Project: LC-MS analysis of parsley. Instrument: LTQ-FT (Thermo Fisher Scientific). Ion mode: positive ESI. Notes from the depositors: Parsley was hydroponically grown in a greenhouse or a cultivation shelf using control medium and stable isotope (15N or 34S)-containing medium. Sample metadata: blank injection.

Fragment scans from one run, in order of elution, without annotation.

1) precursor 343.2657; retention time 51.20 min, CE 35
- ++++ (above 50% of base peak): 325.2236

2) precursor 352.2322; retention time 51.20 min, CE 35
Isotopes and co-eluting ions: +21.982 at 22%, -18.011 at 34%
- ++++ (above 50% of base peak): 334.3195 288.8789
- +++ (15-50%): 294.3439
- ++ (4-15%): 173.0279 111.0039 311.0593 130.8935 276.1748 252.1751 259.1717 199.2135 309.0931 292.9653 124.8804 335.2245 342.7810 230.9297

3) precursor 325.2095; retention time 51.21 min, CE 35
- ++++ (above 50% of base peak): 269.1366
- +++ (15-50%): 268.1472
- ++ (4-15%): 307.0650 267.1731

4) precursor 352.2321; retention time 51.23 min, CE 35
- ++++ (above 50% of base peak): 334.2167
- +++ (15-50%): 288.2677 123.0476 289.0006 254.9546 113.1343
- ++ (4-15%): 179.0193 130.8659 310.7689 233.2096 101.0355 328.7697 141.0583 293.3387 254.2759 114.9871 335.2095 137.1383 278.1768 184.2004 309.0882 317.2567 180.9960 307.2817 134.9887 195.2244 167.0735 292.1303 285.9888 142.9025 172.9436 124.8981

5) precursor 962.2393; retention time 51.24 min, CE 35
- ++++ (above 50% of base peak): 547.0714

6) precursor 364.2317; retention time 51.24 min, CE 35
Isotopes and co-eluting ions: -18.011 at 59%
- ++++ (above 50% of base peak): 346.2508
- +++ (15-50%): 292.0424 320.0848 322.8946 243.1598 306.3563 301.0831 177.2271 322.1703 283.2588 347.1563 123.0182
- ++ (4-15%): 318.1310 162.8211 266.9813 210.9852 294.9515 124.9436 165.1607 321.0038 114.9821 174.9680 213.9184 163.8248 212.8492 187.0240 232.1138 240.7479 220.1669 266.1429 281.0547 260.8835

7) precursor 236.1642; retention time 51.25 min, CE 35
- ++++ (above 50% of base peak): 166.0640
- ++ (4-15%): 150.9998

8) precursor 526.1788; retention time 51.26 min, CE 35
- ++++ (above 50% of base peak): 508.2062 485.1123
- +++ (15-50%): 453.1517 428.3795 371.4409 394.3075 354.1541 403.4044 469.3608 476.2885 426.3159 338.3560 373.7513
- ++ (4-15%): 189.1442 479.8243 196.9157 452.1152

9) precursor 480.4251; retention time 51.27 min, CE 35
- ++++ (above 50% of base peak): 462.0643 444.2881
- +++ (15-50%): 439.0927 445.2212 437.2844 391.0771 380.8995 390.0431 291.3113 422.9745 185.2133
- ++ (4-15%): 266.1499 309.3059 321.2328 394.2338 154.8211 434.0934 407.2395 462.9223 418.3265 240.7566 367.0441 433.3122 198.2403 171.1138 421.9261 392.8936 294.9552 280.0654

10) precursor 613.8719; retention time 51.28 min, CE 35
- ++++ (above 50% of base peak): 596.2587 515.0822 577.0745 556.2313 550.2805
- +++ (15-50%): 309.1509 425.3638 497.7111 597.5694 441.2338 539.4993 348.9769 553.4942 357.0458 537.2470 307.2275 577.8702
- ++ (4-15%): 223.9148

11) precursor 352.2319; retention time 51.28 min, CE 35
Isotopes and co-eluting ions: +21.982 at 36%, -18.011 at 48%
- ++++ (above 50% of base peak): 334.2633 288.8601
- +++ (15-50%): 250.1006
- ++ (4-15%): 113.0572 335.3257 317.3871 330.0582 138.9283 114.9200 130.9336 268.1687 292.2595 270.8889 187.0518 310.1776

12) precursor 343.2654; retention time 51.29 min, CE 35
- ++++ (above 50% of base peak): 325.2812
- ++ (4-15%): 307.1905

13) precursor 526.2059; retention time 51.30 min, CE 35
- ++++ (above 50% of base peak): 508.3132 437.9263 479.8583
- +++ (15-50%): 468.2219 334.3756 484.7523 349.0430 390.1697 464.3815 309.3400 469.2963 271.1735 509.6061 408.6598
- ++ (4-15%): 425.4133 472.4238 167.9578

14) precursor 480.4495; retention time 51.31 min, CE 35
- ++++ (above 50% of base peak): 445.1937 255.2467 407.2137 433.9543 438.8488 416.6816 457.3521 420.3738 419.4649 463.3205 200.9720 451.8987 423.0654
- +++ (15-50%): 471.4738 357.1726 337.1949 138.9657 456.3847 440.3232 225.0968 428.0998 426.4400 392.3727 424.0968 292.0917 465.5700 209.1351 334.3139 349.0381 399.3999 269.1890 450.1501 229.1294 281.0497 375.3618 437.2154

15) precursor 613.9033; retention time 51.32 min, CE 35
- ++++ (above 50% of base peak): 595.7321 577.8853 588.8856 357.9690 339.1827 482.3098
- +++ (15-50%): 597.2432 311.3051 209.1456 552.4772 510.8873 204.0983 550.0604

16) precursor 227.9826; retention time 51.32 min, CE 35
- ++++ (above 50% of base peak): 186.8900
- ++ (4-15%): 210.1747 211.2432

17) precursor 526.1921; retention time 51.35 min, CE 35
- ++++ (above 50% of base peak): 508.1428
- +++ (15-50%): 483.2656 509.0544 446.3517 498.5004 464.0958 490.2875 480.3213 494.2150
- ++ (4-15%): 441.2924 339.1940 505.9531 351.9379 314.1752 361.3130 427.0770

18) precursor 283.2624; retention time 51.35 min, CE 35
- ++++ (above 50% of base peak): 265.1841
- +++ (15-50%): 247.2737 94.9647 149.0953
- ++ (4-15%): 135.0904 109.1273 121.1538 176.9686 122.9945 163.1641 267.0865 213.1673 209.1692 241.1893 237.1450 239.2286 223.0148 191.1911 107.0730 155.1628

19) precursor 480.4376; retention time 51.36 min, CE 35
- ++++ (above 50% of base peak): 462.1922 421.1813 421.9649 363.2639 464.1556
- +++ (15-50%): 471.3057 169.0880 404.7317 414.3265 155.0380 435.3970 434.3617 269.1024 204.9384 337.2540 375.2030 161.1155 356.1995 445.1140 364.3004 381.2275 442.0936 462.9447 209.0285 382.0186 393.1711 461.2337 195.0003 281.0911 423.1276
- ++ (4-15%): 442.7729 294.1349 396.8831 266.9650 365.3557

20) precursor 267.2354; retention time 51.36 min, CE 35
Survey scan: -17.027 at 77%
- ++++ (above 50% of base peak): 249.1584
- +++ (15-50%): 209.0647 123.0859 234.9300
- ++ (4-15%): 179.0592 250.9805 231.1168 250.0800 152.9694 225.1070 168.9386 210.9787 221.1146 110.8467 154.8362 95.0180 203.0823 207.0729 160.8827 252.2748 225.9927

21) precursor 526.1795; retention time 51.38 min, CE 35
- ++++ (above 50% of base peak): 508.2792
- ++ (4-15%): 394.2717 481.1617 489.8892 485.0751 507.3571 456.8152 167.1432 448.3004

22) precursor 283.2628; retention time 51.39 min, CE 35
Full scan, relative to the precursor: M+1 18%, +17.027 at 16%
- ++++ (above 50% of base peak): 265.1806
- +++ (15-50%): 247.1854 94.9965 135.0731
- ++ (4-15%): 149.1828 122.9405 108.9597 177.1065 165.0857 97.0613 266.9932 120.9523 241.1887 81.1105 225.1034 237.1964 154.9707 163.2040 213.0750 110.8743

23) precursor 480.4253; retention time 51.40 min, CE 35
- ++++ (above 50% of base peak): 462.3598 243.1582 463.0841
- +++ (15-50%): 162.9388 271.1533 430.6666 393.0380 426.9530
- ++ (4-15%): 249.1697 407.8690 282.0446 423.2224 311.1973 217.8377 452.1179 192.1657 179.1188 188.8771 269.9859

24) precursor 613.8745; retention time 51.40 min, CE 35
- ++++ (above 50% of base peak): 596.3938 595.5528 569.3002 356.8848 341.2067
- +++ (15-50%): 358.0322 494.9537 593.3753 293.1429 255.2630 434.4549 535.6588

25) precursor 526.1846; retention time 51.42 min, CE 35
- ++++ (above 50% of base peak): 508.0483 480.0620
- +++ (15-50%): 503.4665 437.3133 523.7729 198.1560 468.1411 481.1301 496.2482 511.0246 423.3719 436.2623 225.8120 323.3477 424.3026
- ++ (4-15%): 460.2371 426.2514 410.3575 396.0742 408.3252 482.8492 509.4286 484.6993 428.3406 507.3372 515.3625

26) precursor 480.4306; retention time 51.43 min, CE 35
- ++++ (above 50% of base peak): 462.1010
- +++ (15-50%): 457.9540 438.9073 215.1217 245.0023 305.2297 463.1188 218.9643 183.9934 369.0172 366.8996 363.3591 451.3902 300.6805 434.3618
- ++ (4-15%): 287.2383 357.1046 211.0986 317.2801 226.9582 358.1244 148.1843 437.4341 269.2359 320.1466 255.1232

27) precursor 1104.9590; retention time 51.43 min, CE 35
- ++++ (above 50% of base peak): 912.6486 1086.8535 1091.1211

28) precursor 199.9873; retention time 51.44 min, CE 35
- ++++ (above 50% of base peak): 158.8665
- ++ (4-15%): 182.1853

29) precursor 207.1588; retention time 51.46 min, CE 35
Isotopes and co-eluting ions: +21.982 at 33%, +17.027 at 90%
- ++++ (above 50% of base peak): 151.1012 133.0820
- +++ (15-50%): 145.0535 88.9509
- ++ (4-15%): 189.1301

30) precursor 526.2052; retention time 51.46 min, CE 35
- ++++ (above 50% of base peak): 482.9798 415.3930 468.6617
- +++ (15-50%): 508.3493 507.3524 509.2214 447.2030 453.8898 479.9658 463.1413 165.1652 503.9257 502.8923
- ++ (4-15%): 420.2261 284.0719 353.3177 179.0010
